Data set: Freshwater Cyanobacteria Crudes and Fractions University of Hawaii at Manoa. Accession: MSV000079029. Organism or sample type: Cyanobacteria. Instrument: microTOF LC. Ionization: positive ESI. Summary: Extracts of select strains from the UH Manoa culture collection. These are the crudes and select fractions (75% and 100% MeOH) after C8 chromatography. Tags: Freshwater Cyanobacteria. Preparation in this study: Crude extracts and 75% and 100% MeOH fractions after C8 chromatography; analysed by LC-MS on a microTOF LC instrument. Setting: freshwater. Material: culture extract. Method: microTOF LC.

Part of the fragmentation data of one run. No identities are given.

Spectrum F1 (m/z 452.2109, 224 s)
452.2139 100
424.2225 18
370.1255 8
425.2162 8
434.2209 7
282.1558 6
450.2173 6
348.1288 5
292.1427 5
264.1078 5
321.1275 4
246.1033 4
372.1400 4
406.1830 4

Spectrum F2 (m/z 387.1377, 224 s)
355.1109 100
385.1653 95
327.1194 70
312.0998 56
325.1417 43
356.1258 38
353.1263 35
217.0234 34
369.1404 31
384.1833 28
239.0902 28
370.1392 28
245.0922 23
315.0910 19

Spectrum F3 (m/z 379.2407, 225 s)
344.2038 100
362.2143 75
379.2440 49
276.1493 42
274.1333 39
311.1881 34
294.1575 33
250.1333 31
246.1038 29
306.1533 27
314.1610 27
345.2143 25
261.1228 24
363.2093 24

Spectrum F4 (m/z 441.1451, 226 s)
441.1439 100
426.1212 60
427.1174 26
382.1285 25
383.1461 18
397.1485 16
420.2052 13
393.0880 13
367.1117 12
421.1764 11
438.2134 10
300.1462 10
325.1444 9
290.1268 9

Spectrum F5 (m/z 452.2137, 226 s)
452.2114 100
424.2183 18
405.1808 16
177.0681 12
283.1251 11
238.0983 11
440.1501 11
450.2360 10
276.1381 9
388.1636 9
373.1871 8
302.1285 8
333.1356 8
282.1564 8

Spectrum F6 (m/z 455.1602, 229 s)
455.1569 100
453.2190 11
430.2458 9
349.1586 9
406.1826 9
452.2157 7
405.1754 6
292.1367 5
331.1385 5
282.1582 5
305.1477 4
273.0855 4
314.0693 4
276.1512 4

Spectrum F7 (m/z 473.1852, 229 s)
351.1443 100
390.1167 93
470.2052 70
247.1071 65
471.1636 61
411.1636 60
444.1709 59
393.1639 57
367.1221 54
410.1624 54
306.0854 53
290.1333 52
358.1572 52
291.1144 51

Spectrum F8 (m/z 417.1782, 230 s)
372.1629 100
249.0802 64
383.1723 58
320.1228 58
417.1826 43
357.1420 38
314.1264 32
302.1282 30
303.1287 28
344.1664 27
329.1476 27
401.1879 26
342.1185 23
402.1638 23

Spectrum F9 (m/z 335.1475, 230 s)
290.1308 100
307.1531 95
289.1422 77
275.1042 47
317.1371 40
276.1458 38
232.0888 38
184.0568 37
262.1305 36
273.1115 30
318.1386 27
272.1160 25
247.1049 25
292.1403 25

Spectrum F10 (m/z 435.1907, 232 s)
302.1248 100
288.1107 97
372.1642 95
287.1060 64
435.1915 62
290.1259 52
273.0916 35
390.1761 33
274.0972 29
397.1546 29
373.1654 27
275.1049 26
305.1344 25
289.1145 24

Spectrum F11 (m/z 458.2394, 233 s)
458.2401 100
430.2473 25
431.2528 6
310.1980 5
237.0798 3
455.1908 2
338.1906 2
304.1297 2
311.2056 2
442.1320 2
307.1848 2
374.1834 2
331.1506 2
276.1470 2

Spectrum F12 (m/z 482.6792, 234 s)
224.0780 100
407.1239 42
434.1436 37
233.0866 35
341.1215 35
453.1413 35
342.1215 33
377.1116 29
319.1020 28
363.1361 28
480.2207 27
417.1518 27
250.0611 26
182.0663 25

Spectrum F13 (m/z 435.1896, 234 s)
302.1243 100
288.1109 96
372.1595 77
435.1902 70
287.1043 58
290.1245 42
273.0914 31
303.1247 30
289.1120 29
274.0971 25
291.1281 23
415.1687 23
373.1644 21
275.1018 20

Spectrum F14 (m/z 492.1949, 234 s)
492.1971 100
464.2011 17
428.2353 8
465.2056 8
466.2061 6
344.1512 5
429.2226 4
456.2221 4
443.1635 3
489.2048 3
490.2129 2
441.6584 2
253.0726 2
448.1682 2

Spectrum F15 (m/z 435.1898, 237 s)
302.1248 100
372.1617 85
288.1099 71
435.1912 67
287.1061 51
290.1254 38
273.0901 25
305.1381 25
373.1663 24
274.0969 22
303.1295 18
390.1731 18
289.1154 17
291.1251 11

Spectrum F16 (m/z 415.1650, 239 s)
415.1662 100
305.1369 86
413.1766 78
398.1542 68
290.1146 65
249.0824 38
272.1082 37
400.1456 33
339.1254 32
275.0973 27
385.1161 27
383.1365 25
397.1562 25
399.1640 24

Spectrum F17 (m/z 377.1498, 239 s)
377.1525 100
359.1410 77
375.1399 58
246.1017 38
333.1665 29
257.0954 26
248.1108 25
305.1682 25
317.1644 25
332.1838 25
289.1440 25
250.1035 24
194.0802 22
222.1026 21

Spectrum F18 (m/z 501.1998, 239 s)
501.1996 100
459.1666 10
420.1021 9
410.1383 9
492.6591 8
339.1299 8
277.0698 8
485.6649 8
288.1219 8
417.1389 7
484.1657 7
499.2301 7
303.1127 7
377.1043 7

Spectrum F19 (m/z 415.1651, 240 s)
305.1361 100
290.1145 80
415.1646 78
413.1559 48
249.0754 35
306.1362 33
398.1396 32
247.0956 28
275.0946 26
400.1387 23
291.1163 21
397.1545 17
287.1035 16
289.1088 14

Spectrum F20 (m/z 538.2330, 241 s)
260.1407 100
412.1612 69
538.2402 60
394.1537 39
535.1804 39
536.2715 37
278.1716 30
307.1175 26
413.1685 26
522.1985 26
368.1557 26
290.1237 23
296.1415 23
410.1723 22

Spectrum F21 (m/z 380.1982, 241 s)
380.2022 100
278.1626 55
208.0898 35
377.1607 30
368.1162 28
269.0989 24
262.1318 23
206.0745 20
209.0942 20
366.1319 18
263.1444 17
194.0813 16
378.1937 16
234.0918 15

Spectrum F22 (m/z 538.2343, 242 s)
538.2397 100
412.1651 82
536.2595 81
414.1687 51
260.1371 51
378.2059 43
358.1744 27
290.1276 25
309.1404 24
413.1832 23
376.1883 22
452.1630 22
355.1484 21
385.1847 21

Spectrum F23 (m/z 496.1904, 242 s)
494.1994 100
493.1956 99
480.1776 97
307.0835 74
429.1546 68
480.6830 64
366.1217 58
487.1817 47
361.0979 46
419.1366 44
458.1606 42
306.0920 41
492.2038 39
455.1713 37

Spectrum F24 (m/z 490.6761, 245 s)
488.2050 100
401.1283 66
487.2396 60
323.1115 57
363.1476 53
230.0910 48
488.7158 48
345.1087 47
288.1142 43
475.2077 41
487.5739 41
471.1801 39
237.0768 39
224.0735 37

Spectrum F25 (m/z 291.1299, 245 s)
291.1285 100
207.0839 21
262.1337 20
222.1158 16
278.1571 14
184.0207 14
147.0999 11
213.0791 11
275.1034 11
192.0629 10
223.9724 10
267.1052 10
242.1093 10
271.0371 10

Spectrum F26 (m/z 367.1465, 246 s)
337.1040 100
352.1261 65
367.1464 60
338.1059 21
353.1260 16
339.1123 5
354.1358 3
336.1030 1
326.1419 1
278.1677 1
304.0893 1
323.1226 1
233.0987 1

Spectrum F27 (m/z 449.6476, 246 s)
274.0931 100
305.1677 95
278.1525 90
447.2048 89
291.1199 77
287.1022 67
357.1317 67
372.1683 66
276.1096 62
345.1383 62
391.2431 59
433.1767 59
261.1184 58
279.1681 54

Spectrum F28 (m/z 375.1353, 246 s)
375.1324 100
310.1302 53
325.1538 38
340.1747 33
358.1722 20
361.1739 19
328.1404 16
341.1805 14
311.1407 13
298.1252 12
282.1037 12
357.1277 11
293.1172 10
326.1535 9

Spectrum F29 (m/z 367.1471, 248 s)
337.1038 100
367.1481 63
352.1256 54
338.1076 23
353.1267 14
339.1152 3
336.0955 2
354.1327 1
290.1226 1
364.2017 1
288.1133 1
283.0587 1
332.1433 1
335.1900 1

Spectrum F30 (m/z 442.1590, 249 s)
433.1521 100
307.0605 82
270.0409 52
440.2085 46
433.6544 29
439.1807 25
424.1604 24
219.0271 22
434.1535 20
264.1163 17
308.0580 14
278.1610 14
293.0236 13
396.1861 13

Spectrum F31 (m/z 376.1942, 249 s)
310.1296 100
340.1743 67
325.1528 63
376.1950 55
358.1839 31
282.1008 27
298.1324 26
326.1523 22
311.1377 19
283.1101 16
299.1353 13
361.1709 12
341.1786 12
295.1086 11

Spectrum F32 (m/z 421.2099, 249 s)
421.2097 100
262.1266 20
419.2090 19
280.1433 19
356.1696 14
418.2022 14
378.2028 13
266.1325 12
346.1240 11
401.1835 11
297.1591 10
403.1990 10
325.1592 10
358.1733 10

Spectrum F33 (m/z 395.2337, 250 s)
226.1361 100
227.1404 42
268.1247 24
240.1248 21
392.2359 20
278.1535 18
304.1503 18
296.1314 17
321.1707 17
360.2038 17
378.1959 17
366.2603 16
236.1163 16
248.1176 16

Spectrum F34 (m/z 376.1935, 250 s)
310.1317 100
340.1754 76
325.1516 72
358.1803 34
282.1041 28
326.1531 27
341.1766 25
311.1341 21
298.1294 20
283.1087 16
361.1726 14
359.1807 13
295.1078 12
297.1241 11

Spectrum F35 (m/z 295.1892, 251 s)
278.1582 100
208.0899 53
182.0813 47
194.0717 37
236.1197 29
252.1101 27
168.0636 25
250.1401 22
221.1003 20
258.8761 20
171.0020 20
288.1222 20
181.0749 19
262.1206 19

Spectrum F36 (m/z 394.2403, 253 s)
226.1378 100
392.2306 93
391.2188 25
240.1262 22
377.1996 21
268.1145 19
350.1966 18
367.2575 16
194.0766 16
254.1397 15
210.0788 15
373.2245 15
290.1253 14
304.1378 14

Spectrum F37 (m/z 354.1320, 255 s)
264.1077 100
293.0276 77
219.0287 58
345.1254 57
292.1425 30
311.0425 30
309.1502 28
291.1354 27
351.1730 27
228.0361 21
261.0043 17
336.1255 16
275.0205 14
327.1552 13

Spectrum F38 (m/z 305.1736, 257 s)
305.1731 100
169.0574 53
262.1324 8
194.0783 8
224.1181 8
221.0853 7
208.0886 5
220.0850 5
235.1026 5
170.0620 5
237.1163 5
223.0986 4
249.1147 4
209.0901 4

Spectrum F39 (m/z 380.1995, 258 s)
351.1168 100
380.2006 85
366.1373 37
278.1643 32
305.1728 21
352.1221 18
368.1537 11
279.1628 10
208.0916 10
377.1539 8
377.2398 8
276.1483 7
367.1448 7
222.1042 7

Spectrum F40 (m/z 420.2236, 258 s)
420.2247 100
278.1523 10
356.1674 7
274.1232 6
335.1754 6
182.0744 5
222.1023 5
234.1105 5
359.1860 5
302.1340 4
307.1749 4
194.0781 4
330.1878 4
418.1925 4

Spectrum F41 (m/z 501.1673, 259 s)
378.1523 100
380.1487 33
301.1429 29
379.1542 25
455.1705 11
437.1590 8
381.1513 7
316.1630 7
401.1845 6
377.1422 6
302.1439 6
410.1490 5
368.1429 5
280.1082 5

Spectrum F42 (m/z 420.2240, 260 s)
420.2259 100
278.1625 13
418.1990 10
328.1697 8
305.1614 8
181.0664 6
356.1687 6
208.0928 6
312.1508 6
417.1903 6
279.1616 5
168.0636 5
302.1215 5
358.1773 5

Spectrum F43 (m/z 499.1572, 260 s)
378.1527 100
380.1494 28
379.1537 27
301.1434 26
377.1439 7
455.1714 6
437.1602 6
316.1649 5
381.1503 5
401.1845 4
302.1458 4
363.1303 3
499.1569 3
410.1511 2

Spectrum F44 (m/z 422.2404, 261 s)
420.2249 100
422.2400 63
278.1632 17
226.1360 12
248.1158 8
327.1740 7
328.1672 6
307.1898 6
305.1744 6
196.0916 5
276.1411 5
405.2203 4
246.1017 4
208.0834 4

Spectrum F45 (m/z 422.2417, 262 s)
420.2243 100
422.2411 69
278.1625 16
403.2396 10
404.2381 6
234.1027 6
286.1274 5
291.1587 5
419.2292 5
226.1377 4
210.0949 4
292.1340 4
335.1777 4
197.0961 3

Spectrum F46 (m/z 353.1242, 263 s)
272.1016 100
343.1431 54
325.1390 49
273.1057 34
307.1340 27
232.0874 23
337.1687 23
309.1628 22
292.1405 22
350.2299 19
266.1592 19
353.1227 17
194.0737 17
261.1170 17

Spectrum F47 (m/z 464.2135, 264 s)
464.2145 100
376.1929 57
280.1079 40
358.1841 23
377.1955 20
298.1155 20
348.1971 18
394.2016 17
334.1838 17
293.1490 13
324.1302 13
295.1328 12
238.1368 10
294.1394 9

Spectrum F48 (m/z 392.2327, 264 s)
392.2337 100
278.1617 12
305.1693 8
255.1168 7
234.1032 7
222.1034 6
206.0745 6
258.0951 5
257.0972 5
194.0757 4
220.0849 4
389.2025 4
210.0796 4
279.1622 4

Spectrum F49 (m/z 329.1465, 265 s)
312.1238 100
234.1010 92
276.1441 91
248.1172 52
313.1265 44
205.0690 42
220.0860 41
232.0892 39
180.0626 38
258.0997 38
261.1309 38
293.1734 37
299.1140 37
181.0612 35

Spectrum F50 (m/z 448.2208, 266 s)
360.2001 100
378.2077 49
361.2025 31
282.1227 28
379.2088 15
448.2188 14
279.1354 14
280.1444 11
290.1355 8
283.1250 7
296.1342 6
293.1175 6
345.1755 6
278.1279 6

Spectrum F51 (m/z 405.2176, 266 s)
405.2170 100
274.1051 85
226.1357 75
342.1869 69
360.1987 68
312.1458 67
260.1177 63
327.1630 50
319.1196 46
336.1499 46
289.1216 40
290.1307 36
246.1062 33
232.0867 27

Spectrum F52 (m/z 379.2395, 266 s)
379.2394 100
344.2050 43
330.1567 28
351.1188 21
314.1646 19
377.1527 19
274.1317 17
362.2129 16
260.1171 15
261.1297 14
246.0978 13
345.1851 12
248.1231 11
234.1054 10

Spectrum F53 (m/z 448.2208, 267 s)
360.1999 100
378.2095 67
361.2027 29
448.2213 25
282.1224 20
379.2125 17
279.1369 16
445.2042 9
280.1384 8
296.1372 7
345.1731 6
409.0952 5
272.1190 5
342.1902 5

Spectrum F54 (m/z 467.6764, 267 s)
330.0850 100
323.1166 74
465.2000 69
288.1053 61
341.1161 59
408.1249 46
451.6566 40
376.1747 38
438.1745 37
367.1339 35
249.0821 34
452.1562 34
391.1307 33
437.6605 32

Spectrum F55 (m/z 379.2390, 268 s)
377.1501 100
379.2417 89
344.2075 49
330.1579 31
345.1874 23
362.2142 21
276.1451 18
314.1604 17
260.1219 16
234.1036 15
250.1335 14
294.1553 11
246.1043 11
248.1181 10

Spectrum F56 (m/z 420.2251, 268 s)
420.2254 100
278.1617 14
308.1176 7
323.1422 6
338.1604 5
356.1723 5
403.1828 5
341.1438 5
299.1362 4
326.1291 4
417.1732 4
234.1083 4
276.1447 4
327.1252 3

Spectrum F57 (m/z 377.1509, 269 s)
377.1510 100
330.1533 16
344.2079 14
345.1810 11
360.1972 10
314.1606 7
260.1190 6
276.1517 5
274.1255 5
329.1795 5
362.2115 5
311.1874 4
316.1758 4
278.1595 4

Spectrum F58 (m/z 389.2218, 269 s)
389.2221 100
344.2069 56
276.1475 50
260.1181 29
274.1303 24
321.1657 22
234.1054 21
288.1472 21
246.1038 19
261.1270 18
250.1351 16
248.1183 16
305.1386 14
247.1060 13

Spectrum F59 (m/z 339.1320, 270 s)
339.1300 100
303.1577 38
209.0851 19
304.1631 10
210.0936 9
288.1335 9
207.0704 8
169.0556 7
276.1482 6
273.1158 5
337.1213 5
233.0853 5
259.0988 4
221.0828 4

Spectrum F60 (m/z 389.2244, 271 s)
389.2244 100
344.2067 46
276.1481 39
260.1212 26
250.1340 17
321.1669 17
288.1470 14
277.1490 13
261.1254 12
246.1024 12
236.1171 11
293.1415 10
234.1035 10
275.1399 10
